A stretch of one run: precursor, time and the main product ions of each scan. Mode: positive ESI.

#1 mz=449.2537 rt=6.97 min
-----
171.0998:336
186.9971:313
203.1410:420
211.9830:336
283.2666:320
297.1707:359
336.2417:252
339.2425:343
339.2828:267
356.2988:252
358.3111:297
367.1966:252
369.2960:999
369.3385:313
370.2976:862
371.2973:404
397.3031:336
400.2302:244
401.2574:236
407.2396:214
432.3218:297
447.2657:381
-----

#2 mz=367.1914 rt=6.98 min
-----
102.8532:74
104.9371:117
114.9210:327
142.9366:105
160.1036:105
205.0732:321
206.8829:37
243.0286:327
256.0852:179
285.1678:204
317.9491:308
320.8567:154
324.3252:179
324.7946:321
326.1725:166
347.1938:154
365.1339:222
365.2480:259
367.1945:999
-----

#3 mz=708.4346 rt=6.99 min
-----
195.0008:475
283.3035:405
298.8704:485
308.2644:425
331.1771:445
358.2311:386
367.1929:376
389.1983:366
403.3039:415
408.3120:405
465.0762:396
470.2978:435
500.3201:405
532.1609:425
596.3826:455
597.0093:415
608.1846:356
641.3146:435
642.6601:396
664.3984:564
705.4217:376
708.4318:999
-----

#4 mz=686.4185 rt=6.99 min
-----
224.1200:234
227.1253:265
228.9544:219
236.1544:326
265.2201:270
278.1086:194
283.2728:275
317.1977:214
366.2179:229
371.2514:214
378.8197:265
392.3160:209
397.1962:250
442.2242:199
482.3429:204
523.8253:245
619.4191:250
621.3659:280
636.8448:194
670.8908:240
684.3879:204
686.4113:999
-----

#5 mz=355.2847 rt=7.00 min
-----
79.0209:141
91.0538:151
109.1055:188
115.0863:141
117.0695:145
123.1283:178
131.0912:141
165.9467:148
188.1167:129
245.2267:151
257.2515:151
263.2352:274
278.3410:138
300.0717:157
309.0892:135
313.1660:141
331.3017:264
331.3402:129
336.2807:141
341.9369:129
353.2945:132
355.2821:999
-----

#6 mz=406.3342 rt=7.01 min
-----
107.9680:202
207.0318:312
231.1385:477
259.0922:403
283.1965:348
297.1744:394
313.2782:358
325.2632:477
325.2860:779
330.2586:458
341.8156:330
351.1781:394
354.3982:467
360.3167:403
367.1834:999
368.1922:495
375.3363:128
404.3152:183
-----

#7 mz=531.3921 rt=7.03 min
-----
155.0681:550
155.0979:999
205.0620:512
220.1807:410
225.9701:474
257.1432:602
285.2118:371
325.0316:563
340.1558:563
356.1078:627
391.3401:563
397.1927:410
398.2081:474
403.2644:576
420.2745:384
423.2481:461
427.2099:435
463.2257:550
484.7970:371
493.8290:461
505.3111:525
529.3658:500
-----

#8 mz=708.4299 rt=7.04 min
-----
140.1117:413
249.0968:300
275.1583:500
283.2734:273
286.9442:426
318.2084:260
325.0495:280
326.9564:220
327.1686:266
340.3502:246
342.2461:226
348.2921:226
383.1798:266
386.2851:260
412.2039:266
538.6781:253
586.3620:226
689.4554:260
698.4302:233
705.4950:300
705.8981:226
708.4225:999
-----

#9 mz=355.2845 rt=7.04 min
-----
99.0704:325
113.0779:257
127.1149:233
131.0876:264
245.2295:313
247.2013:215
263.2354:239
282.2804:251
285.1715:343
286.1833:184
295.2270:221
303.1996:251
303.3053:288
321.1920:196
321.3097:221
331.2852:306
332.3077:233
338.3381:245
353.1341:202
353.1789:215
353.2829:570
355.2796:999
-----

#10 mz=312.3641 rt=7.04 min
-----
90.0564:123
107.9660:117
135.0413:161
155.1821:136
158.9608:79
162.0930:90
226.9458:71
250.9365:131
251.1539:87
253.8688:27
271.1743:71
285.1715:139
296.2839:82
297.2603:112
299.1906:63
310.2268:109
312.3611:999
-----

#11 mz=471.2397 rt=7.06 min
-----
80.0567:173
90.9780:120
137.1356:167
166.0904:185
184.8903:100
195.0623:109
210.1256:135
262.9033:112
267.2001:126
269.9543:100
333.1896:112
345.7360:120
380.3162:141
391.1882:132
391.3326:129
394.7038:112
401.2583:106
462.7768:106
468.4462:153
469.2186:123
469.3848:144
471.2370:999
-----

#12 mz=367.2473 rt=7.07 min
-----
142.9344:123
143.9945:135
147.9811:132
149.9522:123
181.0485:114
181.8603:150
186.0033:144
187.0083:135
201.1478:114
220.1660:123
221.1941:105
270.9189:117
279.1683:111
282.1501:184
312.8351:117
321.3383:111
324.3329:120
345.2145:132
348.0918:105
365.0965:105
365.2561:169
367.2445:999
-----

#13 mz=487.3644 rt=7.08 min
-----
95.0810:100
201.1562:82
223.1269:130
232.1376:114
263.1257:109
273.1299:51
287.1498:65
310.9209:70
313.2116:102
327.9210:126
339.8405:75
369.0976:49
380.8747:107
397.2126:91
399.7297:65
418.8773:65
438.2772:44
468.2218:33
483.2176:47
484.1142:112
485.3228:91
487.3619:999
-----

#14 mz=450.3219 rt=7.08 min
-----
95.0848:277
107.9619:137
193.1613:277
201.9977:176
220.9339:140
242.1121:172
273.1824:121
280.2058:215
282.2703:148
317.2407:191
327.9246:133
357.8553:137
360.3224:133
369.2949:999
369.3537:183
370.3016:125
371.3094:140
403.3124:148
404.8717:140
407.3326:180
415.3272:152
450.3177:659
-----

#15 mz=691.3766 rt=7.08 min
-----
89.0626:229
239.0888:190
295.2236:190
301.2100:186
349.3062:182
367.2810:169
377.7565:161
401.1027:195
420.9191:195
435.3093:161
465.2227:174
483.2481:220
507.2490:165
571.4136:174
572.4169:182
573.4310:190
620.8414:169
658.4186:216
659.4276:178
675.4586:165
688.9178:169
691.3668:999
-----

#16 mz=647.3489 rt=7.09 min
-----
172.0066:243
177.1195:282
242.9297:406
273.1726:209
276.1688:226
285.1917:282
285.3294:260
298.6714:215
303.1530:198
305.1912:248
334.1522:277
335.1855:248
352.1556:282
367.2429:192
424.2799:231
527.3812:395
540.0085:277
599.7005:243
606.3182:209
644.2552:356
645.4068:339
647.3395:999
-----

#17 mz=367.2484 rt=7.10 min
-----
119.0859:206
139.9611:169
171.8136:90
201.1393:107
205.0734:189
223.1298:185
253.0550:152
285.1688:123
311.2962:185
321.1671:119
337.3956:132
344.1732:189
345.1258:107
345.2071:123
350.3440:181
363.0092:144
363.3011:86
365.1534:103
365.1838:111
365.2639:185
365.2940:226
367.2435:999
-----

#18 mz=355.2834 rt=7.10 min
-----
93.0709:138
121.0341:151
122.0691:157
124.1213:252
129.0707:154
131.0903:144
131.1080:160
179.1747:141
220.1364:144
225.2054:157
273.1988:177
285.1784:210
309.9046:138
331.2956:167
332.2062:160
332.3154:177
336.2932:151
350.3365:151
353.1453:147
353.2649:134
353.3920:131
355.2805:999
-----

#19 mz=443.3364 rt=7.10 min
-----
89.1039:71
98.9754:78
124.0504:92
222.9249:59
275.8185:111
285.2387:87
291.1879:106
299.2628:116
305.9156:57
310.1463:64
311.1243:85
333.1857:57
333.2837:102
342.2572:80
351.2902:83
353.2350:99
374.4355:92
397.1899:120
415.1974:94
418.7632:94
441.2173:80
443.3357:999
-----

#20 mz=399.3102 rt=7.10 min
-----
158.0844:124
196.9640:88
234.1510:16
244.9861:111
258.0306:122
271.2463:60
289.1484:119
291.0658:96
293.2857:75
296.2975:104
304.8973:96
320.3585:93
325.2719:122
369.3230:93
383.2771:44
394.3913:62
397.1998:145
397.2997:60
399.3054:999
-----

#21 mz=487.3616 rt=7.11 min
-----
201.1252:77
205.1617:111
275.1154:151
281.2455:108
288.9253:91
289.1383:114
300.9684:97
366.1460:100
377.2618:91
394.2057:86
397.1896:91
419.1907:97
429.2224:88
442.8356:148
454.3055:80
469.2680:94
470.4191:111
480.8638:151
484.3679:108
485.1123:77
485.2963:83
487.3588:999
-----

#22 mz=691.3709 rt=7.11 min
-----
125.1337:94
133.0876:120
145.9197:118
226.9428:106
243.1126:94
277.1446:108
289.1653:127
329.3053:108
348.2910:104
385.2733:106
406.3338:87
445.2328:115
483.2218:90
527.3002:94
571.4246:205
637.5786:99
672.0460:99
687.6653:101
687.9053:111
688.4218:196
689.4178:113
691.3674:999
-----

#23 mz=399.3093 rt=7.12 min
-----
119.0945:77
123.1194:73
132.9935:95
193.0146:78
225.0739:62
233.1232:60
252.0497:62
275.1284:109
285.2351:42
301.0682:66
308.3308:31
315.1537:75
333.9482:53
344.0511:47
351.1557:49
352.2672:38
352.3195:69
356.7271:44
359.7838:69
389.2769:47
397.2050:153
399.3058:999
-----

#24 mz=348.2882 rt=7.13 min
-----
81.0687:374
111.0838:300
133.0852:382
138.0055:406
142.1198:422
161.1270:341
165.1227:49
181.0777:235
209.8716:268
219.1753:487
224.1945:268
233.0898:390
266.1895:317
276.1982:235
279.9160:171
328.2664:252
348.2852:999
-----

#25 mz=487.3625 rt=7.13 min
-----
133.0829:344
151.1722:336
203.1212:344
218.9162:213
230.9329:303
282.2234:237
331.1591:328
347.1754:344
360.3235:270
381.2897:197
391.0448:254
397.2082:524
403.1332:319
420.2130:303
423.2191:393
443.3167:270
469.4400:270
480.8023:401
485.1108:647
485.2784:262
485.3222:377
487.3616:999
-----

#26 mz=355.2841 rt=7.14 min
-----
106.0709:64
111.1194:64
117.0758:91
121.0996:61
123.1150:56
129.0889:83
173.1403:70
209.8225:71
218.8631:65
245.2193:76
260.7208:71
283.3001:80
303.1877:59
314.8782:58
331.2995:193
338.3326:83
339.3341:64
343.3393:77
349.3181:83
353.1522:111
353.2680:179
355.2812:999
-----

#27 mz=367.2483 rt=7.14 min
-----
138.8572:125
142.9455:202
144.9313:283
189.0014:207
195.1008:245
227.0563:115
250.1900:173
265.2426:139
266.9687:197
297.0336:159
302.2079:192
311.2010:187
312.2580:192
324.3359:139
341.1684:67
344.2096:211
351.3344:125
365.1328:274
365.2289:207
365.2621:317
365.3239:168
367.2437:999
-----

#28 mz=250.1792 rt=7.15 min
-----
175.0797:999
-----

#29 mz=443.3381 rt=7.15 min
-----
111.0460:170
217.0925:234
232.1311:215
235.8702:211
275.1183:298
288.9162:183
297.7917:215
299.2606:183
304.1992:261
333.1453:165
370.1676:220
370.6920:160
375.2552:160
377.2767:215
387.0432:156
391.4301:174
397.2238:156
404.2749:179
410.2190:270
425.9276:165
441.2794:183
443.3343:999
-----

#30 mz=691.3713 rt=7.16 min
-----
133.0897:227
171.0998:189
287.1460:208
337.1066:256
345.2029:213
360.3232:189
377.2999:246
397.2000:336
441.2502:260
475.0410:194
556.6661:223
564.5868:218
573.4157:289
587.4115:194
595.8289:331
616.6649:204
645.7407:189
659.4009:279
666.4112:189
667.5720:208
688.9219:194
691.3674:999
-----

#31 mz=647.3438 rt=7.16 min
-----
191.1017:188
239.0791:217
264.1199:206
265.1682:241
301.1301:253
303.1906:212
326.2442:200
339.1253:206
381.1924:217
407.2275:217
450.1642:253
463.2550:223
473.8497:229
491.3255:206
527.3867:223
543.3821:241
556.8162:235
614.3852:212
615.3913:288
642.8818:247
645.4360:194
647.3422:999
-----

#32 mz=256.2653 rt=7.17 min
-----
81.0725:129
82.8750:50
85.1022:139
137.1395:105
141.1662:72
144.1331:120
158.1496:72
162.9299:105
171.1367:67
210.0162:89
216.9671:105
220.2193:132
224.1295:151
224.1503:74
238.1581:101
239.8554:26
240.1959:79
250.0712:72
256.2651:999
-----

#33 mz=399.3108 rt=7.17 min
-----
80.9472:201
90.9724:150
107.0681:131
107.0835:154
139.0756:177
175.1459:112
215.1021:143
247.0954:147
312.1745:131
317.3027:158
331.2250:150
351.8538:104
352.3165:100
354.3315:177
356.3148:85
357.2427:131
393.3538:135
394.7158:93
397.1873:127
397.1945:363
397.4232:162
399.3121:999
-----

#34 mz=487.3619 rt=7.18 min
-----
230.9122:172
260.3139:107
265.0394:213
286.8503:172
287.1805:243
296.2946:223
329.2228:193
361.2196:127
397.1972:198
419.1465:101
423.0482:183
442.1543:132
455.5491:101
461.1526:188
467.3190:325
474.4877:218
479.2739:56
484.9334:132
485.1114:309
485.2390:157
485.3277:167
487.3594:999
-----

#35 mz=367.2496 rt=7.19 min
-----
90.9781:124
128.9583:145
170.9990:165
202.1536:148
213.0478:161
224.2249:168
242.2548:101
273.1764:138
285.8610:131
300.9241:141
301.2174:54
318.8906:118
343.1268:94
365.1356:135
365.1997:101
365.2605:188
365.2910:161
367.2501:999
-----

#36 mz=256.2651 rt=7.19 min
-----
111.8632:51
116.1077:72
129.0893:96
181.9625:103
185.1556:123
199.1700:69
202.0744:130
219.7563:31
219.8300:45
232.9266:114
237.2108:56
256.2636:999
-----

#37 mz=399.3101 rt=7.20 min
-----
107.0714:246
176.9749:69
233.0723:235
256.8823:144
299.1499:176
301.1450:198
317.2909:144
318.3086:112
330.0933:224
333.2844:187
345.7734:240
346.0545:171
351.1790:208
359.2305:32
362.2449:208
366.2609:198
369.2397:240
372.0463:192
380.3477:150
397.2013:342
397.7328:208
399.3068:999
-----

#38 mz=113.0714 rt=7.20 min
-----
75.0895:54
77.9812:306
86.0601:999
113.0729:738
-----

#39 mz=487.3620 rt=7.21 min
-----
111.1219:207
136.9193:264
145.0228:191
158.9611:274
195.1292:492
212.9375:228
254.1450:248
280.9593:207
283.1304:202
310.2870:238
349.1247:243
379.1733:217
380.7395:238
397.1895:259
405.3488:217
425.3219:191
450.8496:285
485.1037:466
485.1571:181
485.2316:238
485.3368:259
487.3554:999
-----

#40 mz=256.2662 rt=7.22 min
-----
85.0987:340
97.1068:380
121.1001:347
135.1124:251
143.9995:428
187.9836:265
195.1709:204
197.0258:258
204.1407:333
215.9227:265
219.2164:265
220.2343:347
223.0174:184
223.1303:333
237.2247:326
238.2228:380
243.0511:211
245.9901:238
256.2624:999
-----

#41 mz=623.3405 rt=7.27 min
-----
218.9456:85
293.1900:68
311.2573:137
313.1781:416
313.2109:75
314.1833:110
325.2177:87
325.9103:74
331.1735:75
333.1471:999
333.1961:110
334.1493:185
353.2869:85
491.0920:70
496.8650:80
546.4125:75
579.7149:117
581.9102:85
589.8646:89
599.0131:90
621.3808:84
621.6981:68
-----

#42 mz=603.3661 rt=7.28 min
-----
90.0752:73
101.0638:65
158.9581:86
217.2421:66
225.1066:60
250.1788:66
265.9234:73
305.9814:81
313.1778:999
314.1768:143
314.2170:83
315.1832:135
315.2078:73
317.1800:75
320.2691:79
333.1563:75
345.2510:66
369.1124:66
378.3283:66
403.1401:71
570.3528:63
601.3812:70
-----

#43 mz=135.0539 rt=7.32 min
-----
101.9093:318
126.0586:134
135.0524:999
-----

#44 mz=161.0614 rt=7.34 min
-----
105.0658:130
118.0379:100
119.0426:103
120.9730:72
133.0636:350
135.0452:114
142.9725:89
143.9970:69
158.8958:108
161.0617:999
-----

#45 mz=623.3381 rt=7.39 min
-----
155.1347:138
166.0823:158
237.2283:129
267.0628:141
276.1451:163
280.1720:152
288.2017:124
294.9428:127
299.1985:124
312.7536:124
313.1755:250
313.2462:124
314.1756:419
333.1453:999
463.2077:129
475.8084:132
584.1140:127
589.3453:129
589.9640:135
604.3351:149
619.8791:158
620.2935:127
-----

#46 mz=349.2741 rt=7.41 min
-----
135.1165:104
161.0552:162
198.9112:124
216.7879:104
223.2068:128
247.1479:152
247.2323:114
253.0357:76
263.2318:121
291.3302:21
293.1628:156
313.1690:162
326.0683:121
335.2979:107
347.2495:152
349.2698:999
-----

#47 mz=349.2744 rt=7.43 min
-----
89.0569:136
109.1034:124
137.1353:113
254.2488:90
258.9512:100
277.0482:31
291.1910:90
291.2385:136
300.1577:75
307.1131:77
311.2291:75
328.1798:33
329.1966:118
349.2708:999
-----

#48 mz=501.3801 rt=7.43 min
-----
97.0614:106
191.0302:84
205.1216:74
263.2350:66
270.9316:74
283.2579:123
302.8098:54
308.0967:70
349.2759:54
351.8640:62
364.8603:79
441.3630:51
457.2177:74
463.2294:62
488.0951:65
491.3079:71
491.8239:79
498.3645:65
499.1507:74
499.2174:51
499.3291:117
501.3770:999
-----

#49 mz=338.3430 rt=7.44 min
-----
107.0729:456
149.1299:530
163.0056:321
177.1622:999
185.0116:530
199.1525:518
212.2003:579
227.0234:592
236.1330:592
240.2276:555
298.1247:382
299.1868:579
308.3517:469
310.1739:666
319.1915:419
321.2593:407
321.3057:419
321.3360:284
322.3261:395
329.0667:358
338.3386:900
-----

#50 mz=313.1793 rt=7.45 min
-----
116.1095:138
135.0473:289
136.0452:102
161.1228:147
162.1015:126
169.8846:138
177.0538:132
179.0681:93
212.0266:126
235.1623:123
243.9349:132
265.7646:75
267.9511:72
280.2389:84
289.1584:147
293.2787:90
310.0270:138
311.1100:51
311.1620:346
311.2559:153
311.3030:99
313.1749:999
-----

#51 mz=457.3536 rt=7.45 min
-----
138.0523:71
170.0194:67
175.9704:43
206.0999:61
228.2809:52
236.0293:64
241.2276:43
269.1506:41
282.2434:45
282.2735:53
286.1428:47
313.2750:53
329.8539:55
331.2967:41
332.0791:69
392.9665:41
435.1471:40
437.3445:57
454.2416:65
455.3348:149
455.3656:41
457.3499:999
-----

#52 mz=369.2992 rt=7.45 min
-----
159.1137:80
219.2430:75
221.9933:77
255.0932:75
281.1852:93
299.1945:93
304.2515:37
305.8146:91
313.9968:70
321.2167:73
326.2265:56
331.1918:30
335.2616:82
351.3384:52
364.0784:59
367.2388:61
367.7191:56
369.2974:999
-----

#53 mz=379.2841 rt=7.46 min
-----
90.9760:228
107.0832:232
107.9701:171
135.1120:110
179.1826:159
226.9576:110
232.0747:314
233.0807:106
237.2010:143
250.0849:249
278.1353:245
312.8876:90
332.2966:122
336.3258:122
337.1981:151
357.2006:130
358.2087:184
361.8125:212
374.9511:73
379.2836:999
-----

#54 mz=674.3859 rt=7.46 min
-----
96.0725:327
117.0931:353
157.1105:319
272.0748:413
273.0737:353
294.1854:396
334.0028:336
347.2459:379
367.2807:353
379.3814:379
380.2846:327
381.2939:431
384.1900:999
385.1970:379
385.2847:413
387.2274:396
496.1384:405
525.3105:448
596.3586:422
656.8197:353
670.8344:370
672.5395:327
-----

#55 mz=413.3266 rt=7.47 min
-----
150.1058:48
227.0629:58
237.2198:52
241.9699:33
256.7864:22
263.2357:54
285.2390:51
291.2324:54
296.2431:24
301.2275:48
311.1211:35
313.1873:26
330.2159:58
344.8602:50
347.1724:30
349.2693:46
377.3124:43
394.2930:37
411.2158:170
411.3569:29
411.4940:37
413.3248:999
-----

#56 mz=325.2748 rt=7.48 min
-----
83.0598:135
90.9780:98
105.0699:106
153.1253:101
163.1559:121
180.1319:89
240.0525:76
267.1189:145
268.2903:118
277.2178:96
287.2007:81
307.2951:74
309.2821:121
314.1595:103
321.9842:69
325.2708:999
-----

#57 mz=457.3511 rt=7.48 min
-----
119.0448:66
133.0855:77
137.1380:60
184.8822:55
211.7722:66
250.7510:48
281.1758:48
283.2573:69
313.2577:58
313.2894:51
314.2758:54
323.0450:51
328.6636:64
372.0959:51
392.1791:63
419.2156:55
442.3298:51
447.7970:80
455.1882:74
455.2885:54
455.3309:75
457.3493:999
-----

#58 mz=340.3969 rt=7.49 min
-----
83.0833:95
100.0748:103
135.1145:112
149.1497:133
154.9494:78
160.0461:110
163.0721:68
164.1660:97
194.9568:57
230.1482:89
237.2229:53
279.2415:70
293.1805:91
300.9342:74
301.1447:112
301.2172:70
307.2637:93
321.3207:93
324.3403:87
338.3423:224
338.3867:74
340.3943:999
-----

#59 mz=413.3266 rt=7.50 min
-----
135.0499:50
142.9346:46
206.8921:45
222.9075:37
276.1461:69
283.2809:44
286.1738:50
327.0829:37
332.0184:61
348.3262:57
371.2296:54
376.3398:52
381.3257:48
384.2636:38
402.8699:44
407.4738:42
410.3856:40
411.2181:107
411.3289:47
411.3733:41
411.4016:42
413.3236:999
-----

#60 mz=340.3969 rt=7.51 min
-----
130.0923:77
142.9323:93
163.0773:30
177.1548:71
184.1691:87
190.9374:65
205.0197:107
212.2009:71
268.2710:79
297.1683:85
299.7832:101
301.1518:83
307.3058:38
321.3140:85
337.1990:99
337.7873:52
338.2078:61
338.3418:123
340.3940:999
-----

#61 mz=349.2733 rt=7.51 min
-----
89.0628:180
135.9134:154
201.1679:113
255.2305:173
266.2519:109
282.9664:105
289.7445:135
306.2120:158
333.2916:71
349.2708:999
-----

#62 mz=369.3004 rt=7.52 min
-----
109.1079:117
141.1143:82
147.1140:66
168.0031:80
232.0774:55
242.1898:69
253.1314:115
268.0625:91
276.2287:69
313.2121:57
318.2017:77
319.1889:77
323.3348:113
325.3370:86
326.2165:99
327.2051:91
327.2447:102
359.3133:88
367.2834:106
367.3327:86
367.3998:69
369.3002:999
-----

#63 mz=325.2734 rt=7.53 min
-----
90.9797:226
135.0476:221
149.1060:149
188.1144:113
219.2082:127
265.1269:149
266.1512:149
267.2881:249
282.9228:226
293.0377:194
303.1465:235
311.3108:280
325.2716:999
-----

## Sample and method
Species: Homo sapiens
Acquired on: maXis
Study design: Skin molecules were sampled by swabbing the hands of volunteers and their mobile phones to test whether traces of a person can be detected on objects. Runs cover several hand samples per volunteer plus one phone sample.
Material: hand skin swab
Extract: ethanol-water (1:1)
Method: C18 reverse phase, ESI positive, maXis
Clinical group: healthy
Project: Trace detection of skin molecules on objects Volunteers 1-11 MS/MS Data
